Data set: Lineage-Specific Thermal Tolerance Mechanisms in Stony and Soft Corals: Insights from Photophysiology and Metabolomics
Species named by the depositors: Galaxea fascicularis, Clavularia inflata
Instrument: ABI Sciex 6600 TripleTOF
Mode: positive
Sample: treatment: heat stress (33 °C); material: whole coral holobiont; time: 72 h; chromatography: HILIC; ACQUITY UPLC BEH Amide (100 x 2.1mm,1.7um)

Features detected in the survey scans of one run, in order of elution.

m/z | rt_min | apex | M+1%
107.049 | 2.74 | 1.9e6 | -
704.485 | 2.74 | 1.2e6 | -
152.107 | 2.74 | 1.1e6 | -
752.566 | 2.74 | 1.0e6 | -
156.984 | 2.75 | 9.6e6 | -
504.405 | 2.75 | 7.4e6 | 42
115.958 | 2.75 | 6.2e6 | -
670.561 | 2.75 | 6.0e6 | 41
117.955 | 2.75 | 2.1e6 | -
502.390 | 2.75 | 1.9e6 | -
198.011 | 2.75 | 1.8e6 | -
638.499 | 2.75 | 1.7e6 | 53
285.242 | 2.75 | 1.6e6 | -
143.004 | 2.75 | 1.6e6 | -
631.436 | 2.75 | 1.3e6 | -
140.093 | 2.75 | 1.3e6 | -
108.081 | 2.75 | 8.6e5 | -
251.179 | 2.76 | 4.1e6 | -
158.981 | 2.76 | 3.1e6 | -
137.059 | 2.76 | 2.8e6 | -
872.604 | 2.76 | 2.3e6 | -
204.087 | 2.76 | 2.2e6 | -
300.204 | 2.76 | 2.0e6 | -
454.389 | 2.76 | 1.9e6 | -
152.983 | 2.76 | 1.6e6 | -
313.180 | 2.76 | 1.3e6 | -
317.211 | 2.76 | 1.3e6 | -
361.245 | 2.76 | 1.2e6 | -
209.133 | 2.76 | 1.2e6 | -
349.274 | 2.76 | 1.2e6 | -
145.101 | 2.76 | 1.2e6 | -
229.122 | 2.76 | 1.2e6 | -
181.101 | 2.76 | 1.1e6 | -
225.164 | 2.76 | 1.1e6 | -
331.190 | 2.76 | 1.1e6 | -
133.101 | 2.76 | 1.0e6 | -
227.106 | 2.76 | 9.6e5 | -
166.098 | 2.76 | 9.3e5 | -
347.113 | 2.76 | 9.0e5 | -
283.206 | 2.76 | 8.2e5 | -
